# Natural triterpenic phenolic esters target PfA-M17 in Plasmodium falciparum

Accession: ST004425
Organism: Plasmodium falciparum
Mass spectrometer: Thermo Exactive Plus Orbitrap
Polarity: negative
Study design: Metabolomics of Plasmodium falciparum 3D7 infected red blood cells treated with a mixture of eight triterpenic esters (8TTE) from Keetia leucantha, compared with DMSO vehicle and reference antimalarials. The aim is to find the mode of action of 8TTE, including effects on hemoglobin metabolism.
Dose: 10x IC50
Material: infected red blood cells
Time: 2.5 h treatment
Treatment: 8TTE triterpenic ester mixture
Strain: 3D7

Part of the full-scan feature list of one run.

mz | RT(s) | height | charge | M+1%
261.028 | 452 | 6.1e5 | - | -
202.145 | 452 | 6.0e5 | 1 | 12
121.031 | 452 | 5.9e5 | - | -
484.987 | 452 | 5.7e5 | 1 | 9
236.077 | 452 | 4.9e5 | 1 | 11
140.977 | 452 | 2.1e6 | - | -
211.001 | 452 | 7.4e5 | 1 | 6
234.976 | 452 | 6.6e5 | 1 | 7
103.040 | 453 | 1.8e6 | 1 | 5
130.944 | 453 | 1.0e6 | - | -
110.976 | 453 | 6.6e5 | - | -
100.933 | 453 | 5.7e5 | - | -
204.124 | 454 | 6.6e5 | 1 | 11
402.092 | 455 | 1.6e6 | 1 | 13
153.103 | 456 | 8.6e5 | 1 | 9
141.017 | 458 | 3.9e6 | - | -
326.989 | 458 | 1.8e6 | 1 | 6
155.002 | 459 | 5.3e5 | - | -
217.003 | 460 | 1.5e6 | - | -
150.056 | 461 | 1.2e6 | 1 | 8
132.946 | 461 | 1.1e6 | - | -
288.218 | 461 | 7.4e5 | 1 | 16
285.255 | 461 | 6.7e5 | 1 | 18
141.017 | 462 | 4.0e6 | - | -
289.213 | 462 | 1.3e6 | 1 | 15
132.946 | 463 | 2.6e6 | - | -
272.089 | 463 | 1.2e6 | 1 | 12
264.173 | 463 | 8.3e5 | 1 | 16
153.868 | 464 | 9.3e5 | - | -
197.808 | 465 | 2.5e6 | - | -
195.811 | 465 | 1.9e6 | - | -
134.895 | 465 | 1.0e6 | - | -
155.865 | 465 | 6.1e5 | - | -
154.928 | 465 | 1.6e6 | - | -
156.925 | 466 | 5.0e5 | - | -
319.043 | 467 | 1.9e6 | 1 | 9
132.946 | 467 | 4.9e6 | - | -
229.083 | 468 | 7.1e5 | 1 | 11
216.092 | 468 | 5.3e5 | - | -
160.842 | 468 | 5.1e5 | - | -
214.113 | 468 | 3.5e6 | 1 | 10
134.943 | 468 | 1.5e6 | - | -
171.002 | 468 | 6.3e5 | - | -
366.960 | 468 | 5.9e5 | 1 | 5
290.965 | 469 | 5.3e5 | - | -
265.169 | 470 | 2.7e6 | 1 | 12
228.965 | 470 | 1.4e6 | 1 | 5
172.009 | 470 | 3.5e6 | 1 | 1
206.983 | 470 | 3.1e6 | 1 | 3
316.216 | 470 | 7.5e5 | 1 | 14
440.997 | 470 | 4.9e5 | 1 | 8
290.088 | 470 | 4.7e5 | 1 | 12
326.065 | 471 | 1.1e6 | 1 | 13
201.802 | 471 | 1.1e6 | - | -
201.101 | 471 | 7.1e5 | - | -
282.989 | 471 | 6.8e5 | - | -
193.815 | 471 | 5.9e5 | - | -
136.891 | 471 | 5.5e5 | - | -
250.158 | 471 | 9.5e5 | 1 | 13
286.134 | 471 | 6.0e5 | 1 | 12
87.045 | 472 | 5.2e6 | - | -
89.024 | 472 | 1.7e6 | - | -
146.046 | 472 | 9.9e5 | - | -
270.139 | 472 | 9.1e5 | 1 | 14
174.956 | 473 | 9.1e5 | - | -
284.155 | 473 | 5.1e5 | 1 | 13
87.045 | 474 | 4.9e6 | - | -
229.012 | 474 | 4.2e6 | 1 | 6
146.046 | 474 | 3.9e6 | - | -
125.001 | 474 | 8.7e5 | - | -
126.998 | 474 | 7.9e5 | - | -
177.040 | 475 | 1.4e6 | - | -
90.028 | 476 | 3.5e6 | - | -
289.033 | 476 | 1.1e6 | 1 | 9
322.044 | 476 | 8.4e5 | 1 | 11
125.001 | 477 | 4.6e6 | 1 | 3
90.027 | 477 | 4.3e6 | - | -
259.022 | 477 | 2.0e6 | - | -
259.022 | 479 | 2.6e6 | 1 | 8
92.928 | 481 | 6.2e5 | - | -
260.088 | 481 | 5.3e5 | 1 | 10
87.045 | 483 | 4.5e6 | - | -
92.928 | 483 | 6.5e5 | - | -
290.088 | 483 | 4.7e5 | 1 | 12
260.154 | 485 | 3.6e6 | - | -
119.035 | 486 | 9.6e5 | - | -
157.025 | 486 | 5.2e5 | - | -
260.154 | 487 | 3.6e6 | 1 | 14
233.078 | 487 | 2.1e6 | 1 | 9
203.067 | 488 | 1.2e6 | 1 | 7
239.044 | 488 | 5.4e5 | 1 | 8
157.025 | 490 | 5.2e6 | 1 | 6
113.036 | 490 | 5.8e5 | 1 | 5
110.985 | 491 | 9.1e5 | - | -
128.035 | 491 | 8.5e5 | - | -
211.001 | 491 | 2.7e6 | 1 | 6
370.010 | 491 | 2.0e6 | 1 | 12
246.978 | 492 | 2.6e6 | 1 | 6
146.962 | 492 | 8.4e5 | - | -
126.019 | 493 | 1.5e6 | - | -
141.017 | 493 | 8.3e5 | - | -
110.985 | 493 | 4.8e6 | 1 | 2
195.811 | 493 | 3.3e6 | - | -
164.012 | 493 | 9.9e5 | - | -
197.808 | 494 | 4.1e6 | 1 | 2
334.033 | 494 | 1.8e6 | 1 | 12
122.976 | 494 | 7.8e5 | - | -
155.002 | 494 | 2.9e6 | 1 | 3
146.962 | 494 | 1.7e6 | - | -
226.145 | 494 | 1.4e6 | - | -
204.092 | 494 | 1.1e6 | - | -
148.959 | 494 | 6.1e5 | - | -
208.962 | 494 | 5.9e5 | - | -
136.891 | 494 | 5.6e5 | - | -
164.012 | 495 | 4.8e6 | 1 | 7
134.895 | 495 | 1.9e6 | - | -
222.978 | 495 | 5.0e5 | - | -
180.007 | 496 | 1.6e6 | 1 | 7
171.006 | 496 | 1.2e6 | 1 | 4
184.001 | 496 | 4.9e5 | - | -
240.028 | 496 | 1.3e6 | 1 | 7
256.023 | 496 | 5.2e5 | - | -
185.994 | 497 | 6.0e5 | 1 | 6
168.944 | 497 | 5.3e5 | - | -
226.012 | 497 | 5.2e5 | 1 | 6
257.078 | 497 | 5.1e5 | 1 | 11
210.038 | 497 | 4.9e5 | 1 | 9
103.040 | 498 | 1.5e6 | - | -
128.037 | 499 | 1.2e6 | - | -
92.928 | 499 | 8.9e5 | - | -
229.011 | 499 | 8.0e5 | 1 | 5
141.017 | 499 | 4.8e6 | - | -
287.052 | 500 | 9.7e5 | 1 | 11
96.970 | 500 | 4.4e6 | - | -
103.040 | 500 | 2.0e6 | - | -
218.089 | 501 | 1.3e6 | - | -
321.231 | 501 | 6.3e5 | 1 | 16
194.946 | 501 | 4.9e5 | - | -
132.946 | 501 | 1.3e6 | - | -
92.928 | 501 | 1.3e6 | - | -
216.092 | 504 | 1.9e6 | - | -
154.928 | 504 | 9.7e5 | - | -
94.925 | 504 | 9.0e5 | - | -
116.972 | 506 | 1.5e6 | - | -
267.065 | 506 | 1.7e6 | 1 | 8
249.055 | 508 | 1.6e6 | 1 | 9
284.155 | 508 | 8.4e5 | - | -
103.040 | 509 | 2.4e6 | - | -
239.059 | 509 | 1.4e6 | 1 | 14
134.895 | 510 | 1.5e6 | - | -
168.991 | 511 | 5.0e6 | 1 | 3
116.972 | 511 | 1.3e6 | - | -
215.032 | 511 | 5.4e5 | - | -
92.928 | 512 | 1.2e6 | - | -
92.928 | 514 | 1.3e6 | - | -
195.043 | 515 | 2.0e6 | - | -
286.152 | 515 | 5.3e5 | - | -
265.169 | 515 | 5.3e5 | - | -
116.972 | 515 | 1.6e6 | 1 | 2
94.925 | 515 | 8.7e5 | - | -
197.040 | 515 | 6.6e5 | - | -
283.070 | 517 | 1.6e6 | 1 | 10
223.020 | 517 | 1.1e6 | 1 | 7
89.024 | 518 | 4.8e6 | - | -
116.893 | 518 | 1.3e6 | - | -
114.895 | 518 | 1.3e6 | - | -
306.065 | 520 | 5.1e5 | - | -
306.067 | 522 | 1.1e6 | - | -
307.074 | 522 | 9.9e5 | - | -
128.035 | 522 | 7.2e5 | - | -
342.053 | 522 | 6.7e5 | 1 | 11
119.035 | 523 | 1.1e6 | - | -
613.160 | 524 | 3.8e6 | 1 | 22
217.083 | 524 | 2.8e6 | 1 | 9
253.059 | 524 | 9.9e5 | 1 | 11
307.075 | 525 | 1.0e6 | - | -
306.069 | 526 | 1.2e6 | - | -
128.035 | 526 | 6.1e5 | - | -
306.083 | 526 | 1.0e6 | 1 | 12
89.024 | 527 | 4.0e6 | - | -
328.058 | 528 | 4.0e6 | 1 | 11
404.053 | 528 | 1.1e6 | 1 | 11
364.035 | 528 | 6.7e5 | 1 | 11
273.038 | 528 | 7.7e5 | 1 | 8
128.035 | 529 | 6.9e5 | - | -
116.972 | 531 | 1.7e6 | - | -
160.061 | 532 | 2.4e6 | - | -
94.925 | 532 | 6.3e5 | - | -
96.970 | 533 | 5.3e6 | - | -
116.972 | 533 | 1.9e6 | 1 | 3
92.928 | 533 | 8.9e5 | - | -
160.061 | 533 | 2.6e6 | 1 | 7
218.090 | 533 | 5.7e5 | - | -
211.074 | 534 | 2.3e6 | 1 | 9
154.928 | 534 | 1.2e6 | - | -
146.983 | 534 | 5.7e5 | - | -
103.040 | 535 | 4.8e6 | - | -
127.001 | 536 | 1.4e6 | 1 | 4
213.071 | 536 | 7.5e5 | - | -
115.040 | 536 | 6.2e5 | - | -
